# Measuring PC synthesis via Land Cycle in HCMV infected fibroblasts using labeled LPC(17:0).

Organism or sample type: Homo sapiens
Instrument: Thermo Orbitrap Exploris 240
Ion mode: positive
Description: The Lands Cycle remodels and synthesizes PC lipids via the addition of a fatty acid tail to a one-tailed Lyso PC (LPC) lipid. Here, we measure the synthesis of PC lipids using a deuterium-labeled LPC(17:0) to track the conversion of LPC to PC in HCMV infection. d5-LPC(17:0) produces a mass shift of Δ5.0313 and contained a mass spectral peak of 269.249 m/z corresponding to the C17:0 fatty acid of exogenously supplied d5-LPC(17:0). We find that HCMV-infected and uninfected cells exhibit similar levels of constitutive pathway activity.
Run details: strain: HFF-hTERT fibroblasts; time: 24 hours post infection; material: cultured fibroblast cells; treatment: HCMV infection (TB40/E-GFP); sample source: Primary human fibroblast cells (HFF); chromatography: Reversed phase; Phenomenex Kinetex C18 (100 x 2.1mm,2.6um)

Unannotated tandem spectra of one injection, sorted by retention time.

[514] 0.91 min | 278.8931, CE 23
[178.0495 = 100, 218.9091 = 94, 236.8052 = 89]

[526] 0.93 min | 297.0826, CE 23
[51.8956 = 93, 96.8847 = 96, 116.0418 = 100, 138.9321 = 99, 246.8448 = 83, 248.9183 = 91]

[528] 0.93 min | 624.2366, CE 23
[107.8866 = 72, 167.9791 = 78, 181.0512 = 80, 295.1028 = 87, 433.3899 = 84, 520.4157 = 100]

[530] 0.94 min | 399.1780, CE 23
[156.9980 = 2, 195.1760 = 3, 355.6601 = 3, 399.1775 = 100]

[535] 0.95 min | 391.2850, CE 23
[55.9359 = 86, 102.9425 = 96, 127.8454 = 91, 183.7955 = 79, 264.1411 = 100]

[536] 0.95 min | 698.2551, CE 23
[77.0484 = 91, 122.9475 = 100, 158.0515 = 93, 201.8841 = 87, 427.6816 = 99, 692.5267 = 93]

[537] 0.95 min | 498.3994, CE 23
[63.2929 = 70, 68.7204 = 78, 78.1669 = 73, 81.6899 = 70, 96.9361 = 73, 106.6780 = 83, 225.2470 = 80, 350.8365 = 100]

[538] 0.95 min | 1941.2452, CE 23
[168.5649 = 66, 517.0257 = 72, 1258.9083 = 75, 1304.2981 = 81, 1842.0869 = 100]

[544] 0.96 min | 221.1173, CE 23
[65.0047 = 5, 90.9767 = 20, 221.1172 = 100]

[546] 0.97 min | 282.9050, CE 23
[56.9247 = 77, 75.0725 = 80, 174.2177 = 80, 191.0977 = 100, 197.9055 = 73, 243.9643 = 92]

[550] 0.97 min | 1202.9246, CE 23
[247.1106 = 100, 359.7185 = 98, 384.3550 = 90, 930.9631 = 87]

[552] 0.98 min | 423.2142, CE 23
[67.0313 = 10, 110.9839 = 9, 142.0555 = 8, 347.8308 = 8, 383.6681 = 9, 386.7465 = 9, 423.2143 = 100]

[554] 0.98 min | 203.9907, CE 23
[84.1108 = 17, 86.0613 = 20, 164.1132 = 18, 203.9903 = 100]

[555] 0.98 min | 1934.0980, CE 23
[170.8331 = 73, 187.1758 = 87, 193.2188 = 82, 433.9565 = 92, 471.9646 = 91, 599.6951 = 100, 603.9403 = 90, 654.6771 = 82, 843.1650 = 88, 1381.3555 = 85, 1603.8450 = 88]

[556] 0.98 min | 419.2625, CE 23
[51.0577 = 87, 65.0850 = 81, 75.9949 = 98, 98.0596 = 88, 130.0550 = 76, 160.9388 = 80, 166.9124 = 100, 176.1595 = 80, 225.1029 = 82, 259.9374 = 86, 266.3224 = 85, 322.1703 = 96, 336.0695 = 87, 365.1132 = 91, 377.8494 = 86]

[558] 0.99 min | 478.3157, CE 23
[60.0104 = 85, 67.9203 = 85, 106.9084 = 81, 304.7362 = 100, 470.3491 = 83]

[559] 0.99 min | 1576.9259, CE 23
[237.0488 = 87, 322.9357 = 99, 723.2180 = 92, 1019.3095 = 92, 1271.4370 = 100, 1389.3119 = 90]

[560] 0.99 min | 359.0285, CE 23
[62.8072 = 88, 65.6734 = 100, 66.4027 = 79, 68.4673 = 84, 70.0511 = 85, 116.4592 = 82, 161.3333 = 94, 168.3066 = 80, 198.4988 = 81]

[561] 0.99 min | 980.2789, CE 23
[138.9018 = 78, 173.9998 = 83, 281.9200 = 100, 317.7427 = 94, 402.3628 = 74, 632.2974 = 86, 682.9133 = 86, 711.3242 = 81, 739.2546 = 82, 775.3885 = 83, 955.6879 = 92]

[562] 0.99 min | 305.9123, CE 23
[54.4790 = 72, 58.7131 = 73, 59.1582 = 74, 62.3206 = 100, 74.8604 = 80, 108.2229 = 78, 114.9647 = 78, 144.9552 = 76, 168.9598 = 77]

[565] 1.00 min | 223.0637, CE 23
[203.0855 = 49, 204.9672 = 10, 211.2103 = 10, 223.0639 = 100]

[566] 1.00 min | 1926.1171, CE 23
[218.7586 = 91, 283.5056 = 89, 488.7930 = 79, 556.6346 = 100]

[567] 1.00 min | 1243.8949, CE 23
[132.1293 = 75, 335.0325 = 88, 339.0595 = 87, 473.2808 = 83, 568.7777 = 79, 664.7792 = 82, 822.4743 = 88, 1072.4283 = 90, 1167.7068 = 100]

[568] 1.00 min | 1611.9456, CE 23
[183.2439 = 100, 186.5833 = 99]

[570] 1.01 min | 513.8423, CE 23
[58.9909 = 88, 62.0565 = 87, 67.9947 = 92, 79.8942 = 94, 394.1604 = 100]

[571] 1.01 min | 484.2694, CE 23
[146.9113 = 29, 177.0135 = 34, 180.2108 = 34, 484.2763 = 100]

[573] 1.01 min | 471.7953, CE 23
[80.9250 = 50, 98.9971 = 55, 202.0658 = 100, 301.7616 = 50, 404.8416 = 54, 435.0499 = 56]

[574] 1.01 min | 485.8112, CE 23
[76.0724 = 100, 183.0895 = 82, 331.1879 = 98, 346.3687 = 94, 412.0018 = 83, 461.0635 = 89]

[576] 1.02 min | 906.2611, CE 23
[143.1496 = 38, 146.9232 = 36, 183.1449 = 39, 280.3277 = 45, 287.7546 = 41, 355.0724 = 44, 429.0874 = 100, 434.8179 = 45, 650.0151 = 47]

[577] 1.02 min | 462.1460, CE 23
[305.2986 = 82, 321.9771 = 76, 345.1668 = 87, 459.9908 = 100]
